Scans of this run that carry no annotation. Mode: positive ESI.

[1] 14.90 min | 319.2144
67.0535 [36]
69.0693 [100]
81.0686 [64]
91.0557 [48]
93.0695 [35]
95.0855 [42]
105.0690 [75]
107.0850 [50]
109.1020 [34]
111.1165 [63]
119.0860 [37]
121.0987 [59]
131.0843 [42]
133.1029 [99]
135.1187 [36]
147.0801 [91]
161.0974 [44]
175.1139 [36]

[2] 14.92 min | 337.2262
69.0691 [100]
81.0679 [38]
93.0704 [46]
95.0858 [58]
105.0699 [59]
107.0851 [43]
109.1016 [67]
111.1156 [75]
119.0853 [36]
121.1007 [51]
131.0837 [33]
133.1002 [51]
135.1164 [43]
139.1116 [37]
145.0990 [41]
147.0791 [88]
161.0978 [47]
161.1281 [35]

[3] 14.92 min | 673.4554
127.1174 [4]
137.1346 [4]
139.1117 [4]
162.1292 [3]
189.0899 [6]
205.1566 [4]
209.1152 [5]
273.2166 [4]
283.1947 [4]
301.2126 [28]
302.2217 [6]
303.2323 [3]
319.2273 [100]
320.2312 [19]
337.2358 [14]
638.4750 [3]
641.3896 [3]

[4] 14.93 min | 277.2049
67.0545 [30]
69.0703 [8]
77.0398 [6]
79.0538 [70]
81.0680 [23]
82.0712 [7]
83.0847 [7]
91.0547 [24]
93.0695 [100]
95.0847 [30]
105.0698 [10]
107.0846 [55]
108.0904 [8]
109.1014 [8]
117.0679 [10]
121.1012 [41]
133.1057 [9]
135.1209 [26]

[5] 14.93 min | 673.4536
109.1091 [5]
111.1176 [4]
167.1543 [4]
189.0926 [7]
191.1077 [9]
233.1479 [4]
255.2043 [4]
273.2217 [4]
289.2534 [6]
301.2166 [17]
302.2206 [4]
302.2788 [4]
319.2283 [100]
320.2239 [22]
321.2299 [9]
337.2363 [15]
338.2347 [7]
338.3091 [4]

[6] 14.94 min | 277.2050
67.0526 [17]
69.0703 [13]
77.0375 [17]
79.0537 [46]
81.0681 [43]
91.0541 [28]
93.0701 [100]
94.0739 [12]
95.0866 [11]
97.1014 [7]
105.0687 [16]
107.0850 [33]
109.1006 [15]
119.0853 [6]
121.1030 [20]
122.1077 [8]
135.1143 [27]
149.1342 [8]

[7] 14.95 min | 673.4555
135.1157 [6]
149.1236 [7]
165.0850 [8]
189.0968 [6]
209.1079 [5]
273.2239 [14]
301.2130 [18]
319.2301 [100]
320.2233 [17]
337.2349 [24]
338.2350 [6]

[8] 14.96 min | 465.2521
81.0709 [33]
93.0702 [39]
95.0847 [57]
105.0694 [23]
107.0844 [40]
109.1023 [70]
121.0997 [41]
135.1149 [53]
139.0738 [21]
147.0436 [100]
149.1316 [81]
151.0751 [23]
163.1485 [43]
165.0538 [50]
177.0865 [24]
177.1615 [37]
255.2087 [44]
301.2108 [51]

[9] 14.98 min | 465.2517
81.0695 [51]
93.0698 [67]
95.0855 [63]
107.0849 [59]
109.1010 [73]
121.1025 [49]
133.1011 [25]
135.1193 [30]
147.0441 [100]
149.1329 [90]
151.0742 [32]
163.1488 [41]
165.0555 [88]
177.1634 [43]
191.1060 [26]
219.1348 [25]
255.2059 [36]
301.2175 [35]

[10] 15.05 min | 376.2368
69.0674 [9]
91.0527 [16]
107.0946 [20]
109.1018 [25]
119.0811 [9]
123.0360 [7]
133.1053 [17]
135.1174 [10]
145.1101 [9]
146.1138 [9]
147.1171 [14]
161.0967 [10]
163.1122 [11]
168.1359 [19]
191.1064 [100]
192.1076 [21]
192.1644 [10]
299.1990 [19]

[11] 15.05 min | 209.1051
79.0531 [44]
81.0701 [25]
91.0537 [71]
93.0698 [38]
105.0704 [45]
115.0535 [14]
117.0701 [30]
119.0871 [15]
130.0761 [21]
135.0436 [58]
135.1199 [16]
136.0482 [10]
145.1020 [100]
146.1063 [19]
147.0814 [11]
149.0610 [17]
173.0944 [15]
191.1027 [10]

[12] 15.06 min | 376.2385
100.0766 [9]
105.0693 [20]
107.0855 [15]
109.1029 [20]
133.0997 [18]
145.1003 [30]
147.1147 [12]
161.0933 [10]
163.1156 [12]
165.1281 [8]
168.1393 [17]
173.0981 [9]
191.1068 [100]
192.1311 [11]
209.1190 [8]
253.1963 [9]
281.1885 [11]
299.2015 [32]

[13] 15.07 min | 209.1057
67.0550 [11]
79.0544 [30]
81.0690 [14]
91.0539 [60]
93.0703 [23]
105.0695 [45]
107.0845 [17]
117.0688 [25]
119.0844 [26]
121.0640 [8]
130.0763 [12]
135.0445 [47]
135.1179 [10]
145.1013 [100]
146.1040 [9]
147.0812 [19]
149.0540 [17]
191.1083 [15]

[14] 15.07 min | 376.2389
60.0445 [11]
91.0527 [10]
100.0750 [14]
107.0855 [12]
109.0997 [20]
121.0994 [7]
131.0811 [7]
133.1036 [13]
145.0995 [17]
147.1158 [19]
161.0943 [7]
162.0914 [7]
168.1395 [17]
191.1066 [100]
192.1134 [18]
209.1159 [9]
299.1962 [26]
300.2048 [7]

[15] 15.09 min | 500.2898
93.0685 [15]
95.0855 [17]
105.0694 [13]
107.0885 [13]
109.0984 [18]
121.1022 [15]
133.1007 [13]
135.1188 [16]
147.0438 [100]
148.0431 [10]
149.1321 [24]
163.1483 [12]
165.0524 [19]
177.1657 [14]
191.1058 [22]
219.1328 [11]
255.2070 [26]
301.2153 [42]

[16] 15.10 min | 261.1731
69.0692 [10]
79.0528 [10]
81.0676 [30]
91.0525 [9]
93.0730 [16]
95.0846 [28]
105.0712 [22]
107.0847 [13]
117.0679 [16]
119.0880 [21]
121.0997 [17]
131.0854 [24]
145.1000 [100]
159.1192 [37]
163.1102 [8]
173.1337 [11]
201.1617 [71]
202.1647 [12]

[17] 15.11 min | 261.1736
81.0688 [20]
93.0685 [17]
95.0834 [16]
105.0724 [18]
107.0854 [22]
117.0715 [14]
119.0844 [13]
121.1005 [12]
131.0855 [25]
133.1018 [14]
135.1191 [14]
145.1020 [100]
146.1056 [13]
159.1166 [60]
173.1319 [17]
201.1645 [53]
202.1663 [15]
219.1714 [12]

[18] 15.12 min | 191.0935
67.0539 [10]
77.0411 [12]
79.0540 [33]
81.0681 [11]
91.0534 [100]
93.0695 [22]
103.0573 [10]
105.0704 [62]
107.0494 [16]
107.0850 [16]
115.0501 [12]
117.0698 [55]
119.0854 [25]
130.0767 [23]
135.0443 [37]
145.0995 [53]
146.1081 [9]
147.0789 [10]

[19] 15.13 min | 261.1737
81.0695 [16]
91.0540 [14]
93.0693 [13]
95.0851 [14]
105.0700 [9]
107.0859 [11]
109.1006 [7]
117.0694 [19]
119.0868 [15]
121.1019 [10]
131.0860 [25]
145.1006 [100]
146.1031 [13]
159.1164 [49]
173.1301 [12]
201.1637 [59]
202.1661 [12]
219.1734 [9]

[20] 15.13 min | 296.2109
81.0702 [21]
95.0836 [11]
97.0639 [11]
105.0706 [10]
107.0838 [16]
109.0990 [21]
117.0723 [9]
131.0851 [16]
135.1173 [16]
145.1010 [68]
159.1179 [62]
161.1336 [14]
163.1107 [10]
173.1302 [18]
191.1749 [9]
201.1631 [100]
202.1682 [16]
219.1761 [37]

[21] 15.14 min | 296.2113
81.0697 [15]
93.0707 [13]
95.0865 [10]
105.0674 [17]
107.0857 [15]
109.1004 [12]
117.0696 [17]
119.0848 [11]
131.0884 [15]
133.1003 [9]
135.1181 [18]
145.1018 [69]
159.1159 [54]
161.1327 [17]
173.1327 [13]
201.1645 [100]
202.1670 [16]
219.1738 [43]

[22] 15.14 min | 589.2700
145.1024 [4]
147.1174 [5]
163.1109 [4]
173.0975 [4]
191.1058 [100]
192.1100 [14]
209.1159 [32]
210.1179 [4]
273.0854 [4]
285.0936 [3]
379.1513 [3]
381.1708 [8]
405.1708 [5]
525.2637 [4]
571.2564 [5]

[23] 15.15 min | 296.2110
81.0692 [17]
95.0851 [10]
97.0626 [9]
105.0689 [14]
107.0872 [16]
109.1008 [16]
117.0686 [15]
131.0845 [13]
133.1021 [12]
135.1191 [10]
145.1002 [52]
159.1165 [54]
161.1331 [13]
173.1319 [14]
191.1883 [9]
201.1647 [100]
202.1672 [12]
219.1738 [32]

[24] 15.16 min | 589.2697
91.0537 [8]
145.1003 [7]
163.1158 [4]
173.0963 [6]
191.1077 [100]
192.1089 [14]
209.1156 [26]
285.0777 [4]
381.1715 [10]
382.1700 [3]
571.2622 [4]
589.2706 [17]

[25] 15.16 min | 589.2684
91.0544 [4]
145.1020 [6]
147.1152 [4]
163.1117 [7]
173.0994 [5]
191.1073 [100]
192.1089 [13]
209.1187 [29]
210.1215 [5]
273.0806 [4]
381.1695 [9]
382.1663 [3]
405.1737 [3]
571.2645 [5]

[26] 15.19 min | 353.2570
67.0537 [23]
81.0701 [36]
91.0540 [22]
93.0683 [30]
95.0867 [48]
105.0692 [36]
107.0839 [18]
109.0994 [24]
119.0861 [16]
121.1020 [28]
135.1144 [18]
145.1029 [68]
147.1132 [18]
159.1194 [21]
161.1347 [30]
173.0953 [19]
191.1078 [100]
261.2180 [38]

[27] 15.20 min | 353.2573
81.0704 [37]
93.0690 [23]
95.0851 [51]
105.0697 [37]
107.0843 [28]
109.0993 [43]
121.1029 [37]
131.0844 [21]
135.1174 [27]
145.1021 [97]
147.1147 [31]
161.1328 [24]
163.1124 [24]
179.1426 [30]
191.1053 [100]
192.1102 [21]
261.2211 [31]
299.1987 [27]

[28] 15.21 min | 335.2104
81.0704 [21]
91.0547 [22]
93.0710 [17]
95.0851 [24]
105.0692 [47]
107.0854 [22]
109.0997 [25]
119.0846 [19]
121.1011 [21]
133.1027 [17]
135.1200 [17]
145.1017 [100]
147.0779 [16]
161.1312 [19]
163.1106 [16]
175.1105 [15]
191.1055 [68]
209.1534 [15]

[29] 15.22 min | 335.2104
79.0532 [18]
81.0690 [27]
85.0632 [16]
91.0535 [34]
93.0699 [30]
95.0851 [20]
105.0693 [37]
107.0857 [20]
109.1009 [26]
133.1018 [15]
145.1009 [100]
146.1053 [18]
147.0800 [17]
161.1321 [22]
163.1117 [18]
173.0956 [22]
175.1100 [17]
191.1070 [90]

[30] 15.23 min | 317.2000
81.0701 [28]
91.0550 [34]
93.0704 [30]
95.0859 [32]
105.0704 [43]
107.0871 [21]
109.1018 [52]
119.0860 [34]
131.0843 [26]
133.1018 [20]
135.1156 [19]
145.1000 [100]
147.0812 [47]
147.1147 [37]
149.0939 [26]
157.1019 [20]
175.1116 [40]
191.1305 [20]

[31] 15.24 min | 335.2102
81.0694 [22]
91.0546 [26]
93.0700 [18]
95.0852 [18]
105.0699 [27]
107.0856 [17]
109.1007 [24]
119.0860 [13]
121.0997 [18]
131.0849 [12]
145.1010 [100]
147.1142 [14]
161.1306 [13]
163.1111 [18]
173.0967 [21]
175.1125 [13]
191.1069 [68]
299.2005 [15]

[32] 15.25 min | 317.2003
79.0530 [18]
91.0540 [29]
93.0731 [18]
95.0853 [24]
105.0687 [44]
107.0854 [25]
109.1015 [44]
119.0856 [29]
121.1009 [20]
131.0874 [19]
135.1136 [24]
145.1008 [100]
147.0810 [36]
147.1151 [32]
157.1021 [16]
163.1103 [18]
175.1125 [34]
191.1144 [16]

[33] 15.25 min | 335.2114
81.0698 [18]
91.0537 [27]
93.0698 [14]
95.0858 [14]
105.0704 [25]
107.0851 [17]
109.1012 [26]
119.0851 [15]
121.0989 [14]
133.1017 [15]
145.1017 [100]
147.0808 [14]
163.1112 [21]
173.0967 [17]
175.1116 [15]
191.1065 [85]
209.1530 [13]
299.2029 [16]

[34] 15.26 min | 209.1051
67.0556 [21]
77.0393 [16]
79.0538 [47]
81.0689 [37]
91.0546 [89]
93.0695 [45]
105.0700 [80]
107.0507 [28]
107.0842 [31]
117.0687 [53]
119.0850 [51]
123.0412 [14]
131.0493 [14]
135.0448 [58]
145.1012 [100]
146.1027 [16]
147.0821 [20]
173.0916 [15]

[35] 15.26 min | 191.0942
65.0365 [9]
67.0544 [11]
77.0391 [24]
79.0527 [36]
81.0698 [10]
91.0545 [100]
93.0703 [36]
103.0554 [11]
105.0690 [53]
107.0495 [16]
115.0540 [14]
117.0695 [59]
119.0850 [21]
130.0773 [26]
135.0443 [58]
145.1026 [43]
146.1052 [9]
147.0831 [16]

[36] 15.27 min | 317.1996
79.0528 [19]
81.0706 [23]
91.0544 [52]
93.0686 [33]
95.0857 [28]
105.0712 [49]
109.1005 [100]
119.0868 [20]
131.0862 [31]
135.1166 [25]
145.0997 [100]
147.0797 [36]
147.1190 [36]
157.0992 [31]
161.0985 [20]
175.1150 [39]
191.1099 [21]
191.1361 [20]

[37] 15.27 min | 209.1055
67.0533 [12]
79.0546 [16]
81.0697 [15]
91.0541 [47]
93.0692 [29]
105.0704 [43]
107.0524 [9]
107.0848 [14]
117.0683 [25]
119.0851 [18]
130.0803 [15]
131.0773 [8]
135.0437 [43]
135.1188 [8]
145.1004 [100]
146.1043 [16]
147.0799 [14]
149.0580 [11]

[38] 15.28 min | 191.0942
67.0539 [15]
77.0402 [17]
79.0548 [46]
81.0690 [16]
91.0544 [100]
93.0690 [28]
103.0542 [12]
105.0694 [64]
106.0741 [11]
107.0502 [16]
117.0697 [48]
119.0855 [25]
129.0688 [14]
130.0770 [23]
131.0820 [18]
135.0439 [63]
145.1006 [54]
147.0793 [13]

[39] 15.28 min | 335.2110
81.0705 [11]
91.0542 [26]
93.0703 [14]
95.0848 [12]
105.0693 [24]
107.0850 [15]
109.1004 [22]
133.0998 [12]
135.1158 [15]
145.1011 [100]
146.1033 [14]
147.0804 [11]
147.1158 [12]
163.1138 [18]
173.0954 [26]
191.1075 [72]
209.1540 [14]
299.2002 [15]

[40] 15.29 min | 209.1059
67.0537 [15]
77.0380 [14]
79.0545 [47]
81.0710 [23]
91.0547 [74]
93.0697 [42]
103.0532 [13]
105.0695 [58]
107.0493 [19]
117.0697 [36]
119.0875 [22]
135.0448 [71]
135.1159 [11]
143.0821 [15]
145.0999 [100]
146.1029 [12]
147.0802 [12]
149.0613 [14]

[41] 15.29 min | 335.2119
81.0691 [14]
91.0542 [27]
93.0700 [14]
95.0871 [13]
105.0697 [29]
107.0854 [16]
109.1016 [23]
131.0847 [13]
133.1002 [12]
135.1159 [14]
145.1018 [100]
146.1049 [13]
147.1151 [14]
163.1118 [18]
173.0970 [18]
191.1069 [86]
209.1532 [15]
299.2014 [13]

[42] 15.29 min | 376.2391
91.0529 [20]
100.0751 [12]
107.0852 [21]
109.1002 [25]
133.1000 [22]
135.1199 [8]
145.0983 [17]
146.1082 [9]
147.0755 [9]
147.1159 [22]
161.1027 [9]
163.1124 [13]
168.1372 [21]
173.0974 [8]
191.1070 [100]
192.1096 [25]
209.1202 [9]
299.2010 [27]

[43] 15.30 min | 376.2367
91.0549 [11]
105.0698 [14]
107.0843 [10]
109.1009 [22]
119.0822 [9]
121.0974 [9]
133.1008 [12]
135.1181 [9]
145.0990 [21]
147.1180 [16]
161.0939 [10]
163.1098 [14]
168.1348 [9]
173.0958 [11]
191.1057 [100]
192.1154 [14]
209.1229 [9]
299.1961 [33]

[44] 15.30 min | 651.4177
85.0626 [4]
91.0532 [6]
135.1152 [4]
145.1039 [11]
147.1182 [6]
163.1097 [4]
173.0986 [4]
191.1070 [100]
192.1100 [16]
209.1153 [32]
210.1146 [4]
299.2058 [3]
315.1899 [6]
317.2057 [7]
569.3993 [4]
579.3858 [5]
597.3967 [5]
633.4142 [4]

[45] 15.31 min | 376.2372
60.0488 [6]
91.0552 [9]
100.0765 [6]
105.0707 [7]
107.0859 [17]
109.1007 [23]
133.1032 [17]
135.1167 [7]
145.1022 [11]
147.1167 [17]
161.0966 [7]
163.1115 [10]
168.1377 [9]
173.0942 [9]
191.1066 [100]
192.1107 [14]
209.1167 [7]
299.1935 [23]

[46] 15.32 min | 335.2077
81.0705 [19]
91.0545 [32]
93.0707 [12]
95.0849 [16]
105.0707 [28]
107.0850 [19]
109.1012 [22]
119.0847 [14]
133.1022 [10]
135.1181 [12]
145.1021 [100]
147.0794 [16]
147.1152 [17]
163.1115 [16]
173.0959 [22]
191.1073 [100]
209.1551 [22]
299.1971 [20]

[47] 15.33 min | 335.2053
81.0693 [19]
91.0540 [30]
95.0841 [13]
105.0694 [25]
109.1004 [23]
119.0850 [13]
121.1006 [15]
131.0844 [13]
135.1163 [18]
145.1003 [100]
147.0803 [14]
147.1170 [14]
163.1127 [26]
173.0957 [22]
191.1063 [93]
192.1112 [14]
209.1538 [18]
299.2021 [13]

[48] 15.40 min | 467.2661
81.0711 [3]
91.0542 [4]
95.0861 [4]
119.0509 [5]
145.1027 [7]
147.0454 [100]
148.0486 [12]
149.0656 [5]
159.1182 [5]
161.1245 [3]
165.0516 [18]
173.1281 [4]
191.1333 [3]
276.2310 [3]

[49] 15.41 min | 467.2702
81.0706 [4]
105.0709 [6]
133.1087 [3]
147.0432 [100]
148.0496 [11]
161.1318 [4]
165.0560 [12]
173.1320 [4]
257.2263 [4]

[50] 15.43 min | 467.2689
91.0552 [3]
119.0476 [3]
147.0438 [100]
148.0469 [12]
165.0544 [11]

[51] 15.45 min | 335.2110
81.0704 [16]
91.0539 [21]
93.0696 [11]
95.0858 [10]
105.0697 [20]
107.0851 [13]
109.1007 [24]
133.1013 [18]
135.0437 [9]
135.1182 [12]
145.1010 [100]
146.1045 [11]
147.0796 [11]
163.1104 [18]
173.0965 [17]
191.1062 [72]
209.1558 [14]
299.2004 [14]

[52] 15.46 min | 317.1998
81.0685 [22]
91.0540 [25]
93.0703 [41]
105.0701 [26]
107.0846 [25]
109.1000 [75]
119.0843 [23]
121.1017 [23]
131.0848 [18]
133.1030 [32]
145.1010 [100]
147.0795 [53]
147.1171 [26]
161.0959 [22]
163.1116 [18]
173.0940 [21]
191.1131 [16]
191.1378 [16]

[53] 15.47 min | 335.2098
81.0707 [11]
91.0550 [23]
93.0702 [13]
95.0857 [11]
105.0692 [22]
107.0849 [12]
109.1004 [20]
121.0993 [11]
133.1006 [13]
135.1157 [12]
145.1009 [100]
146.1030 [14]
163.1115 [16]
173.0975 [25]
191.1059 [81]
192.1104 [11]
209.1561 [11]
299.1973 [18]

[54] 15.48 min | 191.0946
77.0388 [21]
79.0537 [50]
81.0693 [18]
91.0549 [100]
93.0697 [33]
103.0554 [11]
105.0704 [77]
107.0495 [23]
107.0856 [15]
115.0531 [19]
117.0696 [64]
119.0876 [31]
129.0672 [15]
130.0781 [34]
135.0430 [95]
145.1016 [66]
146.1057 [11]
147.0829 [18]

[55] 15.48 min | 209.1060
67.0543 [23]
79.0531 [31]
81.0695 [22]
85.0637 [23]
91.0540 [93]
93.0705 [44]
95.0845 [15]
105.0683 [65]
107.0861 [17]
117.0684 [27]
119.0863 [20]
130.0758 [15]
131.0831 [13]
135.0447 [62]
145.1010 [100]
147.0805 [22]
149.0583 [14]
173.0932 [13]

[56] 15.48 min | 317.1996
91.0555 [26]
93.0681 [27]
95.0843 [25]
105.0692 [30]
109.0998 [100]
119.0836 [24]
121.1003 [29]
133.1026 [26]
135.1146 [27]
145.1013 [93]
147.0805 [57]
147.1106 [28]
161.0971 [17]
163.1133 [32]
173.0931 [22]
191.1065 [26]
191.1420 [18]
209.1526 [32]

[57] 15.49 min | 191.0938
77.0376 [16]
79.0543 [31]
81.0695 [11]
91.0538 [100]
92.0591 [11]
93.0705 [30]
103.0527 [10]
104.0599 [9]
105.0698 [73]
106.0719 [10]
107.0480 [23]
115.0537 [11]
117.0691 [53]
119.0850 [30]
130.0784 [32]
135.0431 [69]
145.1008 [63]
147.0786 [21]

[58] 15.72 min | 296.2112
79.0521 [16]
81.0696 [36]
91.0524 [29]
93.0689 [16]
95.0844 [12]
105.0696 [41]
109.0977 [11]
117.0710 [40]
118.0730 [10]
119.0851 [45]
131.0838 [15]
133.1018 [19]
145.0989 [48]
159.1158 [42]
161.1319 [100]
162.1303 [10]
201.1629 [14]
220.1709 [10]

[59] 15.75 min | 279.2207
67.0551 [81]
69.0703 [8]
79.0562 [10]
81.0689 [100]
82.0735 [9]
93.0716 [22]
95.0853 [76]
97.0269 [6]
97.1016 [10]
105.0697 [8]
107.0830 [18]
109.0629 [9]
109.1009 [25]
119.0869 [9]
121.0983 [10]
123.1162 [17]
149.1305 [6]
173.1380 [9]

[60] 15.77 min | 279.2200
67.0543 [86]
69.0689 [9]
79.0535 [14]
81.0703 [100]
82.0728 [10]
83.0843 [6]
93.0690 [12]
95.0861 [81]
96.0872 [11]
105.0706 [8]
107.0855 [20]
109.1011 [24]
119.0786 [6]
121.0665 [8]
121.1037 [6]
123.1168 [8]
135.0804 [6]
151.1519 [5]

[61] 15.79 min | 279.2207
65.0377 [5]
67.0541 [62]
69.0687 [9]
79.0544 [10]
81.0698 [100]
82.0754 [5]
83.0860 [5]
91.0551 [6]
93.0702 [10]
95.0851 [62]
96.0892 [4]
105.0715 [6]
107.0852 [10]
109.1020 [14]
121.0995 [6]
123.1146 [14]
135.1164 [7]
149.1374 [7]

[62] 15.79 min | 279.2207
65.0368 [10]
67.0544 [100]
69.0684 [7]
79.0541 [13]
81.0699 [94]
82.0716 [7]
93.0690 [13]
95.0858 [84]
96.0878 [11]
105.0689 [6]
107.0872 [6]
109.0995 [20]
119.0847 [7]
121.1003 [6]
123.1182 [10]
131.0890 [10]
137.1361 [8]
149.0944 [7]

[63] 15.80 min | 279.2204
67.0534 [82]
69.0691 [10]
79.0544 [13]
81.0699 [100]
82.0718 [7]
93.0689 [9]
95.0845 [80]
107.0865 [10]
109.1032 [16]
119.0847 [5]
121.0959 [5]
123.1154 [9]
131.0847 [6]
135.1130 [7]
137.1307 [5]
145.1014 [6]
149.1333 [6]
173.1321 [8]

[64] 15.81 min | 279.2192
67.0534 [93]
69.0675 [10]
79.0526 [10]
81.0699 [100]
82.0748 [7]
83.0876 [6]
93.0692 [22]
95.0849 [84]
96.0882 [7]
105.0692 [8]
107.0851 [13]
109.0996 [29]
119.0828 [6]
121.1034 [8]
123.1149 [13]
131.0848 [8]
135.1136 [8]
137.1353 [6]

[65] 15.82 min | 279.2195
67.0551 [74]
69.0697 [10]
79.0563 [11]
81.0689 [100]
82.0735 [7]
83.0876 [10]
91.0549 [8]
93.0709 [7]
95.0846 [92]
96.0886 [7]
107.0860 [11]
109.1003 [28]
110.1032 [4]
121.0993 [14]
123.1165 [14]
135.1136 [9]
137.1330 [5]
149.1331 [7]

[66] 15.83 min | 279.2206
65.0364 [5]
67.0537 [96]
69.0690 [11]
71.0492 [7]
79.0538 [14]
81.0708 [100]
93.0691 [17]
95.0854 [81]
97.0650 [5]
107.0840 [8]
109.1021 [25]
121.1025 [8]
123.0771 [7]
123.1179 [15]
131.0903 [6]
137.1348 [12]
149.1228 [5]
173.1370 [8]

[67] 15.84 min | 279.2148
67.0536 [80]
69.0692 [8]
79.0562 [15]
81.0699 [100]
82.0716 [8]
83.0865 [5]
85.0618 [7]
93.0680 [12]
95.0860 [64]
96.0895 [6]
107.0813 [15]
109.1024 [22]
119.0880 [5]
131.0834 [7]
135.1193 [8]
139.0725 [6]
147.0963 [5]
149.1382 [6]

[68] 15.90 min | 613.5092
81.0690 [14]
95.0843 [10]
105.0724 [12]
107.0860 [10]
109.1017 [30]
111.1139 [17]
119.0848 [43]
121.1058 [7]
135.1163 [30]
147.1176 [14]
149.1310 [19]
161.1325 [11]
163.1481 [25]
177.1628 [19]
178.1660 [8]
271.2425 [100]
272.2452 [20]
289.2539 [17]

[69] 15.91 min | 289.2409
67.0543 [26]
69.0700 [81]
81.0698 [97]
93.0714 [68]
95.0862 [82]
105.0709 [46]
107.0851 [94]
109.1008 [54]
111.1173 [85]
119.0848 [100]
121.1012 [35]
123.1160 [33]
135.1163 [93]
147.1184 [30]
149.1317 [42]
161.1307 [35]
163.1503 [45]
271.2392 [34]

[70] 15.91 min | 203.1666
67.0533 [9]
69.0670 [13]
79.0541 [13]
81.0701 [34]
91.0542 [58]
93.0715 [26]
95.0835 [36]
105.0690 [100]
106.0720 [10]
107.0831 [25]
109.0976 [28]
119.0868 [42]
121.1023 [12]
131.0891 [12]
133.1002 [49]
145.1019 [21]
147.1160 [75]
161.1313 [12]

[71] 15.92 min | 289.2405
69.0692 [64]
79.0532 [24]
81.0701 [88]
93.0711 [51]
95.0853 [79]
105.0685 [31]
107.0857 [78]
109.1003 [75]
111.1179 [76]
119.0851 [73]
121.1022 [35]
133.1002 [23]
135.1166 [100]
147.1178 [40]
149.1304 [50]
163.1476 [37]
177.1650 [30]
271.2396 [33]

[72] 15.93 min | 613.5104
81.0687 [17]
95.0857 [22]
107.0848 [18]
109.0985 [36]
111.1173 [23]
119.0849 [53]
133.0982 [13]
135.1156 [25]
139.1105 [13]
147.1183 [19]
149.1296 [30]
161.1360 [21]
163.1472 [26]
175.1485 [14]
177.1640 [33]
271.2449 [100]
272.2462 [27]
289.2535 [32]

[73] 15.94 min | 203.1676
67.0550 [13]
69.0682 [13]
79.0540 [18]
81.0696 [23]
91.0532 [42]
93.0688 [21]
95.0857 [22]
105.0691 [100]
106.0751 [8]
107.0848 [19]
109.1018 [20]
119.0858 [40]
131.0837 [10]
133.1004 [34]
147.1167 [64]
159.1158 [11]
161.1350 [9]
175.1497 [8]

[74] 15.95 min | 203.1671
67.0552 [20]
69.0679 [12]
79.0550 [12]
81.0704 [25]
91.0538 [44]
93.0704 [21]
95.0849 [24]
105.0701 [100]
106.0738 [10]
107.0858 [14]
109.1018 [17]
119.0855 [51]
121.1003 [13]
131.0860 [8]
133.0997 [36]
145.1022 [8]
147.1162 [56]
161.1325 [18]

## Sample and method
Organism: Eremophila aureivisca
MS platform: micrOTOF-Q II
Setting: eremean
Material: leaf extract
Phylogenetic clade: h
Data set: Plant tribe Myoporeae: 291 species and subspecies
